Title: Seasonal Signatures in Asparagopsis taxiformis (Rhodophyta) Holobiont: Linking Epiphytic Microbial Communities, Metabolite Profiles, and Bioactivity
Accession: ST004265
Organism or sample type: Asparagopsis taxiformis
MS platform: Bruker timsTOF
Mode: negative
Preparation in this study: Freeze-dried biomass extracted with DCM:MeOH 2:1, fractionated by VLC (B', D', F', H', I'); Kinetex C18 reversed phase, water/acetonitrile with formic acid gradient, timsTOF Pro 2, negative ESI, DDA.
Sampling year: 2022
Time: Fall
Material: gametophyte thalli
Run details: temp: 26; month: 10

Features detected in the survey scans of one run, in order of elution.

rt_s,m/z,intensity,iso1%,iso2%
383,500.6385,2.1e3,-,-
383,532.6569,1.2e3,-,-
384,664.5108,8.0e3,-,-
384,668.5073,7.8e3,-,-
384,774.4105,5.9e3,-,-
384,780.4057,5.9e3,-,-
384,312.8369,5.8e3,-,-
384,313.1658,4.9e3,-,-
384,714.5803,4.1e3,-,-
384,712.5820,3.7e3,-,-
384,510.6688,3.3e3,-,-
384,716.5773,2.9e3,-,-
384,586.5845,2.6e3,-,-
384,584.5854,2.2e3,-,-
384,782.4032,1.8e3,-,-
385,732.5050,8.4e3,-,-
385,278.8305,7.1e3,-,-
385,282.8265,6.3e3,-,-
385,440.6640,6.1e3,-,-
385,438.6656,4.6e3,-,-
385,662.5124,4.1e3,-,-
385,726.5113,3.8e3,-,-
385,752.4122,3.7e3,-,-
385,442.6616,3.6e3,-,-
385,650.5825,3.6e3,-,-
385,734.5027,3.3e3,-,-
385,646.5862,2.3e3,-,-
385,490.7444,2.0e3,-,-
385,592.6093,1.9e3,-,-
385,140.9786,1.8e3,-,-
385,330.7438,1.6e3,-,-
385,685.0310,1.4e3,-,-
385,540.6634,1.4e3,-,-
386,630.5900,6.9e3,-,-
386,594.5652,5.9e3,-,-
386,592.5677,5.8e3,-,-
386,296.7602,5.2e3,-,-
386,596.5628,4.3e3,-,-
386,648.5836,4.0e3,-,-
386,628.5917,3.2e3,-,-
386,298.7582,2.6e3,-,-
386,488.7465,2.5e3,-,-
386,524.6838,2.3e3,-,-
386,652.5799,2.0e3,-,-
386,714.4951,1.9e3,-,-
386,423.6607,1.3e3,-,-
388,718.4807,6.4e3,-,-
388,720.4783,5.5e3,-,-
388,716.4830,5.3e3,-,-
388,283.1560,4.1e3,-,-
388,548.5858,4.1e3,-,-
388,590.5720,3.5e3,-,-
388,722.4759,2.9e3,-,-
388,414.7471,1.8e3,-,-
388,526.6655,1.8e3,-,-
388,618.7423,1.7e3,-,-
388,523.1571,1.4e3,-,-
389,604.5931,7.9e3,-,-
389,550.6636,7.7e3,-,-
389,602.5942,7.7e3,-,-
389,546.5880,7.6e3,-,-
389,544.5891,7.5e3,-,-
389,682.5036,7.1e3,-,-
389,403.1515,6.8e3,-,-
389,548.6654,5.8e3,-,-
389,684.5013,5.7e3,-,-
389,680.5052,5.5e3,-,-
389,644.5075,5.3e3,-,-
389,632.5175,4.9e3,-,-
389,542.5913,4.4e3,-,-
389,558.6042,4.0e3,-,-
389,560.6027,3.8e3,-,-
389,435.1780,3.7e3,-,-
389,445.1620,3.6e3,-,-
389,371.0505,3.6e3,-,-
389,606.5907,3.4e3,-,-
389,581.6516,2.8e3,-,-
389,546.6670,1.8e3,-,-
389,412.7499,1.7e3,-,-
391,206.8315,8.1e3,-,-
391,338.8337,4.4e3,-,-
391,256.9096,4.3e3,-,-
391,704.6488,4.2e3,-,-
391,258.9077,3.7e3,-,-
391,434.7733,3.1e3,-,-
391,638.5714,3.1e3,-,-
391,702.6514,3.0e3,-,-
391,808.4354,3.0e3,-,-
391,706.6466,2.8e3,-,-
391,372.7542,2.8e3,-,-
391,374.7527,2.7e3,-,-
391,340.8318,2.2e3,-,-
391,376.7312,2.0e3,-,-
393,518.6763,7.5e3,-,-
393,586.5991,7.3e3,-,-
393,208.8294,7.2e3,-,-
393,588.5975,6.9e3,-,-
393,654.6619,6.5e3,-,-
393,656.6611,6.3e3,-,-
393,520.6734,6.1e3,-,-
393,354.8652,4.3e3,-,-
393,536.6896,4.0e3,-,-
393,584.6010,3.4e3,-,-
393,658.6061,3.3e3,-,-
393,656.6103,3.2e3,-,-
393,660.6077,2.9e3,-,-
393,590.6986,2.7e3,-,-
393,806.4378,2.7e3,-,-
393,266.8487,2.6e3,-,-
393,588.7000,2.5e3,-,-
393,654.6137,2.1e3,-,-
393,654.6268,1.8e3,-,-
393,652.6338,1.7e3,-,-
393,506.6608,1.1e3,-,-
395,590.5964,3.8e3,-,-
395,696.5008,3.7e3,-,-
395,664.6143,3.6e3,-,-
395,662.6148,3.6e3,-,-
395,694.5027,3.0e3,-,-
395,528.6968,2.6e3,-,-
395,698.5000,2.6e3,-,-
395,518.5938,2.0e3,-,-
395,596.6538,1.6e3,-,-
395,726.5630,1.3e3,-,-
397,684.4374,4.5e3,-,-
397,682.4399,4.1e3,-,-
397,290.7669,4.0e3,-,-
397,450.7055,3.8e3,-,-
397,630.6632,2.7e3,-,-
397,680.4421,2.5e3,-,-
397,686.4359,2.3e3,-,-
397,520.5908,2.3e3,-,-
397,724.5672,2.0e3,-,-
397,230.8718,1.6e3,-,-
398,730.4238,5.4e3,-,-
398,728.4254,5.2e3,-,-
398,892.2894,5.1e3,-,-
398,894.2874,4.4e3,-,-
398,244.8281,4.3e3,-,-
398,726.4280,4.0e3,-,-
398,732.4229,3.7e3,-,-
398,890.2915,3.6e3,-,-
398,544.9662,3.5e3,-,-
398,896.2854,3.1e3,-,-
398,462.6193,2.7e3,-,-
398,768.5105,2.6e3,-,-
398,246.8263,2.3e3,-,-
398,472.6082,2.3e3,-,-
398,381.2651,2.2e3,-,-
398,766.5191,2.0e3,-,-
398,710.5147,1.5e3,-,-
400,300.8104,5.7e3,-,-
400,162.9198,5.3e3,-,-
400,382.7159,5.0e3,-,-
400,302.8075,3.8e3,-,-
400,538.6181,3.1e3,-,-
400,724.4323,2.9e3,-,-
400,304.8048,1.7e3,-,-
400,184.8829,1.7e3,-,-
400,674.6891,1.5e3,-,-
400,308.7596,1.3e3,-,-
402,362.7517,6.7e3,-,-
402,360.7545,6.7e3,-,-
402,528.5803,6.6e3,-,-
402,250.8355,6.4e3,-,-
402,498.5871,6.3e3,-,-
402,230.8309,5.9e3,-,-
402,254.8310,5.5e3,-,-
402,416.9026,4.4e3,-,-
402,412.9063,4.3e3,-,-
402,526.5821,4.3e3,-,-
402,530.5786,4.1e3,-,-
402,438.6822,3.7e3,-,-
402,322.8075,3.6e3,-,-
402,510.5885,3.6e3,-,-
402,446.6741,3.6e3,-,-
402,452.5995,3.1e3,-,-
402,454.5971,2.9e3,-,-
402,722.4353,2.8e3,-,-
402,297.1536,2.5e3,-,-
402,550.5997,2.4e3,-,-
402,358.7560,2.3e3,-,-
402,558.7262,2.3e3,-,-
402,164.8993,2.3e3,-,-
402,148.9042,2.2e3,-,-
402,364.7503,2.1e3,-,-
402,322.7573,2.1e3,-,-
402,264.8197,2.0e3,-,-
402,720.4367,2.0e3,-,-
402,780.4185,2.0e3,-,-
402,262.8216,1.9e3,-,-
402,734.4294,1.9e3,-,-
402,688.9793,1.6e3,-,-
402,324.7542,1.4e3,-,-
402,310.7574,1.4e3,-,-
402,450.6005,1.4e3,-,-
404,630.5080,6.4e3,-,-
404,636.5047,6.1e3,-,-
404,328.8317,2.6e3,-,-
404,320.7588,1.7e3,-,-
